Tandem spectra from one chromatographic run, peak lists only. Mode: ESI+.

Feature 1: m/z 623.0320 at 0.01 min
623.031:960;558.017:380;541.006:153;540.007:999;494.006:84;478.981:86;477.989:343;476.996:56;475.995:158;457.986:59;455.987:268;415.975:117;413.978:110;396.949:52;393.970:230;373.966:104;353.953:63;351.962:127;331.955:126;311.949:83;292.923:62;290.925:68

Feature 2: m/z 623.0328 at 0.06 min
623.034:683;558.017:259;541.003:84;540.007:999;477.988:395;475.992:234;455.986:211;433.979:52;415.973:156;413.979:122;395.966:95;393.970:222;354.944:86;351.961:80;331.957:82;329.954:57;291.933:72;289.944:53;288.928:60;248.980:57;247.934:78;125.991:65

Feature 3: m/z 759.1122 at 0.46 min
624.038:57;623.034:163;622.030:999;559.094:65;226.054:43;204.062:87;139.094:80;138.091:207;122.064:56;121.065:364

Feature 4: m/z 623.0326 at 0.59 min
623.031:999;558.017:352;541.008:194;540.006:885;477.990:383;477.002:85;475.996:275;457.977:109;455.985:197;416.961:66;415.973:162;413.978:157;393.973:168;391.967:66;371.968:64;353.961:67;351.960:95;331.953:138;291.937:70;290.926:74;289.942:90;191.959:72

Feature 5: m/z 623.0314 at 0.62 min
623.032:999;559.020:54;558.019:303;541.010:94;540.007:788;478.984:83;477.989:414;475.995:166;457.983:91;455.988:177;413.981:118;393.972:205;373.962:90;353.959:55;351.959:142;333.948:77;331.954:94;291.936:55;290.924:56;287.951:67;270.984:71;125.992:51

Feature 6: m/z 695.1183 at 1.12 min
624.000:125;623.025:148;622.169:197;622.093:141;622.026:999;610.478:109;582.885:86;560.745:86;558.009:106;539.998:99;532.835:79;513.967:109;494.948:109;490.791:79;485.880:92;483.067:153;469.859:160;418.493:150;383.897:99;362.994:95;287.005:92;237.073:116

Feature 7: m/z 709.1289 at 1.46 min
628.822:78;624.029:107;623.030:124;622.028:999;603.203:95;602.802:83;582.018:101;574.837:87;558.808:74;549.939:89;544.763:78;524.831:103;502.977:89;495.825:74;485.959:80;484.926:89;454.866:78;376.946:93;336.101:85;132.990:149;90.089:103;88.110:111

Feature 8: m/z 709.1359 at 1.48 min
705.990:115;690.113:76;646.017:119;644.016:95;624.070:85;623.038:180;622.030:999;621.174:124;591.170:104;560.995:78;558.996:85;558.009:76;548.914:104;539.999:245;528.814:124;455.990:100;444.810:87;432.905:89;421.920:104;358.268:80;203.029:128;157.004:121

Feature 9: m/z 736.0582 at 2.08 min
696.000:96;656.985:117;648.433:102;646.000:96;645.207:85;645.010:285;644.011:999;637.234:85;636.772:79;622.016:102;585.957:81;574.799:81;534.957:102;522.888:79;491.012:81;455.934:94;406.912:98;385.234:81;377.027:89;323.852:92;187.058:83;115.037:149

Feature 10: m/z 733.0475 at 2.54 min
731.220:65;677.984:63;669.162:55;664.968:88;645.013:112;644.108:89;644.011:999;643.885:89;643.325:72;634.162:66;623.028:80;622.046:122;596.799:72;581.730:102;573.241:59;572.832:77;554.049:80;548.876:63;540.868:59;439.006:80;404.853:77;369.117:62

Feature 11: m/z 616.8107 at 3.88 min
568.312:560;504.999:491;500.226:482;470.187:844;464.811:474;436.943:474;404.290:465;370.969:586;342.103:560;333.154:758;326.921:491;298.172:792;266.120:551;258.148:542;243.135:456;217.130:465;159.095:999;151.076:586;147.076:586;136.078:482;121.088:637;86.095:542

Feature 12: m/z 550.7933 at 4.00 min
531.304:139;462.085:139;431.352:132;420.216:154;400.194:175;343.712:149;337.222:271;325.155:159;313.167:137;263.141:195;261.166:146;261.134:149;231.161:166;231.116:192;230.115:999;216.124:146;213.084:163;190.994:144;187.080:197;169.095:137;119.081:166;115.965:135

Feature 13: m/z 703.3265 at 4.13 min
645.021:131;644.119:129;644.014:999;642.026:117;626.347:127;618.967:144;575.910:121;561.241:123;532.290:140;513.198:136;473.270:119;360.152:123;358.938:123;312.921:134;312.164:142;290.089:148;277.157:127;233.169:140;213.130:112;185.190:121;182.084:127;144.994:136

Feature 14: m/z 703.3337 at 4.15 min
701.368:74;699.214:81;645.009:186;644.124:81;644.010:999;608.982:106;503.798:81;413.228:101;387.176:75;345.147:117;316.146:71;298.165:87;274.127:77;228.145:95;212.101:95;211.043:71;199.175:74;182.084:91;140.067:104;136.073:223;132.988:75;86.093:83

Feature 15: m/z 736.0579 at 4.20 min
646.112:60;645.012:199;644.196:72;644.011:999;604.297:62;536.290:87;471.249:62;378.944:84;377.017:136;371.187:61;352.188:65;345.210:64;345.145:72;344.195:59;309.159:85;287.134:62;286.171:77;286.074:61;253.123:118;242.111:74;120.077:69;115.035:94

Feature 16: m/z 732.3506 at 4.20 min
715.408:125;692.367:135;648.889:130;645.016:179;644.011:999;629.167:146;581.309:118;446.935:116;420.990:146;377.008:160;370.123:177;344.405:132;296.201:137;243.151:125;231.104:186;230.159:130;205.096:128;203.103:132;182.081:181;134.029:128;121.024:137;107.054:153

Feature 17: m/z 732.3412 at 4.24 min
645.020:103;644.009:999;622.145:96;622.045:93;600.262:108;566.054:98;518.910:105;509.709:91;507.105:88;503.253:108;470.235:123;441.208:88;389.183:98;377.019:106;345.146:205;343.188:118;184.077:101;171.116:115;166.056:116;143.123:98;136.078:171;91.052:93

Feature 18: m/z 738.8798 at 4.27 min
709.353:106;646.010:146;645.018:137;644.013:999;566.986:117;563.281:103;543.260:106;536.266:118;513.296:118;449.238:197;384.256:111;345.143:110;311.168:103;303.173:115;253.119:197;247.141:113;235.097:104;207.102:103;197.134:127;130.999:111;121.085:118;120.083:167

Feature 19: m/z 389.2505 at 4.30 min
389.251:999;387.278:111;387.240:252;377.150:111;370.142:136;332.258:176;314.910:116;314.163:116;307.929:113;285.183:118;283.266:127;253.098:102;246.994:146;234.172:141;227.141:146;223.099:104;194.052:136;169.089:208;156.079:118;149.023:402;145.109:102;101.029:141

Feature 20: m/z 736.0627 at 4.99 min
678.937:110;665.968:108;644.079:127;644.008:999;624.965:103;615.450:140;602.031:121;600.291:121;596.722:112;583.044:103;569.673:127;501.173:127;492.850:116;490.770:110;481.029:110;443.214:114;426.095:108;397.028:134;386.019:105;369.194:114;349.916:127;304.986:114

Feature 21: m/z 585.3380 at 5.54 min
585.340:174;542.918:118;450.898:137;404.917:118;372.217:151;371.217:255;332.190:146;331.186:197;324.221:209;310.131:127;300.934:130;233.066:155;228.121:297;217.127:116;216.124:999;203.108:123;202.108:276;159.067:234;140.140:137;123.119:352;116.042:118;113.856:134

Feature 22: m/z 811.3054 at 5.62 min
734.988:85;644.011:235;526.951:69;487.868:75;473.144:91;462.862:78;428.129:86;427.237:78;427.145:298;426.210:81;426.139:439;425.689:75;425.136:999;409.205:78;409.163:178;366.114:90;359.994:91;268.965:75;257.944:90;224.012:71;184.077:78;82.944:95

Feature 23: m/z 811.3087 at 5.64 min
783.405:97;753.572:122;700.965:116;642.871:89;608.825:87;553.506:87;504.730:89;460.069:99;428.133:91;427.138:97;426.141:431;425.215:153;425.135:999;425.094:87;409.173:138;372.198:149;339.893:120;306.163:99;265.099:114;184.071:138;163.034:89;153.005:138

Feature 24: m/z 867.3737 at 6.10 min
867.375:25;810.991:33;465.561:28;459.077:31;457.201:26;456.695:25;456.170:94;455.171:215;454.170:423;453.836:26;453.747:30;453.314:30;453.169:999;447.191:27;443.901:25;438.193:43;437.194:41;434.947:32;219.904:30;186.081:29;151.025:26;131.004:32

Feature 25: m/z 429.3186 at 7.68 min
429.319:999;375.215:72;371.301:62;356.329:62;339.219:76;309.274:69;309.075:57;304.184:89;285.260:66;280.886:72;271.121:69;256.051:69;215.114:65;204.112:86;202.107:85;188.074:60;169.089:62;164.145:70;149.986:79;131.972:66;114.062:62;84.045:105

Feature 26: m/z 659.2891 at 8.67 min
659.287:999;657.448:123;649.491:121;645.030:128;638.333:121;607.388:112;590.348:112;583.257:112;551.331:190;515.239:121;495.316:114;495.270:128;462.178:123;439.203:221;377.169:135;331.205:112;318.966:107;303.169:121;288.135:132;282.277:118;264.272:116;89.058:132

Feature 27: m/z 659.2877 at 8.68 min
659.284:999;656.420:82;639.314:82;607.389:95;584.207:86;583.235:88;582.260:85;551.408:82;551.325:91;528.193:76;495.265:287;439.200:107;394.138:83;384.271:79;383.161:85;369.305:77;339.116:79;322.205:98;195.109:74;186.075:79;184.073:80;129.093:110

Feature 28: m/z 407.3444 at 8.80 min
407.342:999;405.335:105;394.410:88;325.273:85;310.079:88;267.081:90;266.990:85;265.267:83;264.268:243;214.170:90;200.964:78;187.007:81;184.074:816;183.969:78;179.129:90;167.061:100;133.091:97;123.124:100;121.077:75;104.109:92;103.075:97;98.987:114

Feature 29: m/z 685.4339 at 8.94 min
685.435:999;665.452:61;664.778:32;632.731:38;610.386:34;608.364:33;604.961:44;547.406:32;512.285:32;496.273:70;411.266:37;319.225:34;300.148:34;292.293:35;247.206:33;237.159:36;231.218:35;200.170:39;184.892:41;184.071:95;95.091:34;49.041:44

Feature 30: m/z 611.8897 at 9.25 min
611.892:999;610.362:135;609.508:135;609.340:563;595.478:206;545.367:150;530.333:143;354.220:147;339.175:155;326.217:133;266.286:140;264.273:157;229.141:147;205.122:164;203.131:169;153.113:169;145.085:264;133.085:152;131.074:145;117.092:196;89.064:128;87.046:256

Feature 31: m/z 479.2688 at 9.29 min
479.266:999;477.253:104;462.427:83;426.022:78;405.366:91;363.298:93;343.737:115;295.148:98;260.017:129;238.189:100;233.154:121;233.075:89;199.131:121;199.058:93;198.996:123;195.059:98;193.082:112;190.143:115;187.145:119;175.134:95;98.072:138;81.070:142

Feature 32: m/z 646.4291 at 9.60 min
646.427:999;644.546:132;590.406:170;587.400:163;586.405:144;534.312:333;533.331:151;524.708:156;481.814:180;475.282:130;311.301:132;280.155:227;265.268:151;264.269:361;263.164:142;234.190:146;231.128:137;223.099:274;205.088:154;199.133:156;123.042:205;87.043:146

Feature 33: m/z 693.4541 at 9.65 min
693.454:999;691.516:143;691.437:150;690.625:64;689.625:74;689.424:58;665.393:58;664.419:61;506.354:141;505.351:258;437.215:55;435.274:68;423.228:60;397.222:64;381.296:109;297.088:56;291.213:57;227.131:105;174.057:56;167.115:80;95.083:59;87.044:58

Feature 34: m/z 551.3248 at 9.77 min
551.326:999;549.375:75;491.527:77;414.267:98;407.730:77;391.281:274;311.252:75;282.278:120;265.265:75;264.268:133;263.182:92;252.123:99;246.149:84;245.168:77;236.159:80;236.125:265;198.223:84;175.169:95;119.088:83;110.072:82;89.060:101;88.100:78

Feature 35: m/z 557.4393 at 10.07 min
557.441:999;555.557:91;555.468:80;540.392:101;521.512:102;517.362:84;513.346:109;481.352:81;457.287:107;441.292:75;436.237:81;401.230:88;383.057:83;363.175:83;342.780:80;318.125:84;265.271:122;264.272:110;233.099:91;211.095:75;181.066:76;95.087:96

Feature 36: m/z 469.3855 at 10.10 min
469.385:999;467.828:43;466.526:45;464.180:40;452.397:36;443.353:45;437.313:40;424.112:61;353.113:47;324.317:44;309.323:55;299.811:40;277.144:40;253.139:44;193.176:41;193.084:62;191.183:44;180.136:44;165.163:41;142.124:49;134.093:40;109.101:60

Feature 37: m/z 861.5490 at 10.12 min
859.531:218;731.411:243;694.364:176;675.348:360;620.305:250;619.280:176;584.363:190;583.360:250;582.238:159;581.240:305;564.235:195;563.227:173;528.303:474;527.399:186;527.299:677;473.247:148;471.238:999;416.180:209;415.174:921;267.121:152;175.129:144;163.109:146

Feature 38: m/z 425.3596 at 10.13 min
425.360:999;423.187:35;407.377:72;387.367:50;385.297:73;381.265:57;379.060:57;369.113:60;349.246:65;336.974:47;312.203:36;280.127:34;238.097:41;234.975:61;232.065:55;219.209:35;206.968:45;189.167:77;146.133:70;130.063:77;127.110:76;95.089:56

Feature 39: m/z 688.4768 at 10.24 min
688.476:999;686.523:123;686.445:330;685.437:309;629.455:156;628.451:153;549.492:182;519.250:120;516.326:175;431.323:113;414.295:109;326.178:108;308.154:262;290.144:156;251.095:113;216.134:118;189.092:160;179.185:111;118.075:132;105.052:120;87.044:106;81.070:109

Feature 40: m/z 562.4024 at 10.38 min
560.518:261;559.527:142;519.422:103;515.330:88;486.319:74;479.304:77;475.297:110;419.233:352;364.172:134;363.173:245;346.115:70;327.334:306;310.311:999;309.323:204;307.109:191;299.362:134;299.305:254;283.284:248;282.278:994;281.295:303;151.152:112;127.077:83

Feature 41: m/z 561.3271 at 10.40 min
559.514:528;559.381:999;544.470:196;515.314:263;513.355:211;420.227:169;419.236:305;364.173:196;363.170:673;311.175:178;310.311:616;309.327:441;307.113:260;299.307:344;295.206:226;282.276:658;281.297:245;225.072:190;136.003:169;122.019:166;109.032:196;81.070:172

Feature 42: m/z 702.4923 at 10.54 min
640.852:61;605.544:130;591.469:67;563.500:106;460.411:64;389.287:62;366.194:72;299.164:64;272.218:65;264.181:65;235.164:182;207.105:67;206.141:77;200.119:67;184.073:999;177.123:79;157.123:145;148.093:63;117.091:68;100.114:62;99.082:68;87.049:61

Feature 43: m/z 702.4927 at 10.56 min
698.951:151;686.572:96;605.555:212;575.237:87;570.508:88;564.501:108;563.507:197;359.202:88;287.103:88;273.209:113;234.184:93;215.161:140;206.143:146;204.161:88;184.075:999;177.120:91;158.127:157;157.124:188;115.077:150;104.109:86;101.097:92;87.047:95

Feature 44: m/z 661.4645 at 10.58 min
661.458:999;659.358:141;658.608:152;658.560:133;629.026:136;607.403:217;597.834:139;551.329:222;549.240:165;490.363:167;489.353:481;462.140:139;406.302:149;405.225:139;241.940:146;239.196:165;233.078:152;215.984:170;189.073:139;155.107:162;124.089:154;87.045:207

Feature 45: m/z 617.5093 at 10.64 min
617.513:752;615.584:483;614.598:324;540.002:999;538.019:406;477.989:434;475.995:335;462.260:373;415.974:582;413.973:368;393.972:599;354.939:324;352.046:373;346.093:340;279.153:329;270.987:318;243.942:340;230.983:324;203.071:324;193.115:346;131.088:351;123.113:368

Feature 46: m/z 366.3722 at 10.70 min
352.165:521;351.348:640;324.331:999;307.159:565;293.133:500;233.226:489;213.113:815;207.105:673;191.010:652;157.052:532;139.113:803;135.124:521;128.110:521;127.115:510;123.117:879;117.059:500;114.089:510;98.070:652;98.007:652;90.976:727;88.072:640;85.116:803

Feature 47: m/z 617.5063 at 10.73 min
617.514:999;593.057:369;578.298:342;574.363:335;558.018:442;540.003:409;537.245:349;532.542:349;490.312:329;470.347:329;459.324:402;424.271:396;294.978:335;268.923:396;264.269:798;263.100:342;230.931:335;203.026:396;193.085:409;191.956:322;133.089:456;87.041:610

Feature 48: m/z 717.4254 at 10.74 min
717.423:406;704.398:218;703.403:385;702.396:969;687.418:266;670.402:456;669.404:999;630.339:337;578.517:220;577.515:222;575.503:195;519.496:332;518.489:293;514.250:273;506.494:227;497.277:202;481.259:218;416.308:213;282.279:199;264.269:550;252.270:305;184.074:197

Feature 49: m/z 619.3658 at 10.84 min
619.362:559;617.577:201;616.581:287;558.011:550;540.008:999;497.996:222;491.651:210;477.985:423;475.994:446;455.980:423;415.986:260;393.972:222;331.966:431;331.690:198;289.973:201;281.743:192;264.264:322;247.932:234;178.090:219;131.038:201;123.119:225;83.091:296

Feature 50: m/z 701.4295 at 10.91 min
701.430:999;698.589:75;698.469:68;698.425:147;680.792:68;658.004:80;592.026:68;531.326:70;529.381:68;520.511:122;502.491:82;447.359:68;264.270:142;261.172:76;254.279:67;233.176:129;231.164:68;204.152:69;203.128:87;184.072:390;161.096:75;95.090:81

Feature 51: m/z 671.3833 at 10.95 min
671.378:999;669.707:110;669.482:113;669.314:124;661.471:113;616.573:110;447.350:145;433.381:143;417.100:141;359.197:134;313.230:136;313.178:265;311.301:124;282.281:150;263.193:134;232.014:127;208.171:131;191.139:115;181.901:192;162.117:127;147.120:134;123.077:152

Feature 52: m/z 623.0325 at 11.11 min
623.029:999;621.414:128;621.364:177;620.381:128;619.373:126;558.012:294;541.010:162;540.004:876;494.005:122;477.993:219;475.993:311;423.350:143;415.978:193;413.974:379;393.975:146;351.957:117;331.951:211;290.928:148;282.273:114;264.267:170;204.212:125;125.095:115

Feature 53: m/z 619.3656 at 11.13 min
619.369:824;616.573:422;558.018:204;556.574:172;540.005:999;477.997:473;455.983:298;441.279:166;415.977:226;413.982:188;395.953:242;381.110:180;347.179:180;332.146:207;318.724:172;306.306:188;287.953:166;232.923:166;177.846:196;167.072:169;126.996:166;81.052:196

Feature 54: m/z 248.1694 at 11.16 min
246.273:151;219.039:182;207.126:136;189.109:151;187.124:145;166.118:188;149.118:151;149.094:119;148.110:125;148.087:52;137.077:209;125.087:211;124.087:999;106.066:156

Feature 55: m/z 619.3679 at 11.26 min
619.364:999;614.932:170;558.020:580;541.022:282;540.003:848;496.016:184;477.988:661;476.996:190;475.990:265;415.969:458;413.977:193;353.958:173;335.153:159;334.000:176;305.184:162;290.929:240;289.941:181;282.278:190;264.272:218;262.255:340;124.079:251;90.974:190

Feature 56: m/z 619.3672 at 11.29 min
619.362:613;616.572:339;574.374:254;559.024:210;558.028:288;541.012:308;540.006:999;455.984:268;442.850:240;415.972:224;414.971:213;413.973:549;411.004:261;399.142:227;395.973:491;393.976:420;350.950:234;338.973:308;331.954:339;262.246:254;248.919:240;226.973:224

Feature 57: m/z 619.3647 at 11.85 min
619.364:999;617.589:215;561.534:238;558.011:353;541.016:301;540.008:869;478.988:316;415.975:275;415.361:208;414.956:227;413.974:542;398.941:264;393.976:382;385.977:256;377.275:234;331.958:212;327.958:241;292.090:245;290.940:200;265.162:234;205.159:227;93.072:227

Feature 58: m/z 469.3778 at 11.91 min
466.367:512;449.080:578;427.195:854;425.311:999;403.235:526;383.251:828;380.815:644;357.144:880;337.117:631;287.176:789;273.795:605;251.122:762;243.284:473;233.081:565;223.105:670;179.877:591;179.102:670;177.110:486;144.038:591;129.090:618;124.087:880;103.133:657

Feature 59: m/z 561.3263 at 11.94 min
561.327:999;559.508:357;559.420:461;559.382:773;558.549:155;515.325:155;501.150:181;428.746:140;419.979:143;406.807:241;393.203:149;378.290:152;357.151:146;310.684:208;299.306:190;299.195:164;252.981:143;227.132:190;183.104:178;158.966:158;143.016:190;111.090:184

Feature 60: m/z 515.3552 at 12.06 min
515.356:999;513.512:145;513.333:100;507.897:127;469.368:122;447.241:107;418.103:107;411.338:149;314.385:122;312.299:129;311.284:107;308.802:196;278.927:118;278.233:118;257.309:125;228.226:118;213.002:122;177.052:149;175.032:209;118.086:127;102.092:174;91.065:120

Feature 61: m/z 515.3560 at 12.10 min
515.357:999;513.508:106;512.419:111;496.569:135;469.306:113;469.248:96;426.789:132;402.226:102;359.824:122;357.156:106;310.997:111;284.268:137;283.264:191;269.253:143;257.271:104;256.268:161;244.041:115;228.116:117;200.038:113;183.040:96;182.959:100;103.087:159

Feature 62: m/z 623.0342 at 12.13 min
623.036:999;619.362:244;602.030:213;583.016:230;574.370:244;558.014:457;540.007:775;539.865:328;496.020:255;478.091:262;476.001:416;455.992:377;416.956:300;413.978:213;393.970:405;371.165:220;313.276:227;254.933:217;233.005:227;171.192:248;165.017:223;108.994:244

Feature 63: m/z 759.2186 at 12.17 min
505.174:144;504.113:195;503.105:322;475.005:133;431.082:129;430.085:240;429.088:193;415.035:270;361.039:139;360.043:157;359.027:287;356.065:129;355.069:249;345.952:127;300.061:154;299.063:470;281.054:206;239.095:184;225.041:212;221.087:176;184.073:999;167.052:142

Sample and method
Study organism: Homo sapiens
MS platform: maXis
Study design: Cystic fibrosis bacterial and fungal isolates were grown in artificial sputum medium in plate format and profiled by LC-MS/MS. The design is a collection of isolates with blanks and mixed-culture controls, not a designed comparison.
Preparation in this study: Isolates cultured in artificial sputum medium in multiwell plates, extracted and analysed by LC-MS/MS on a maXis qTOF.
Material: culture
Medium: artificial sputum medium
Title: CF Strains ASM Media
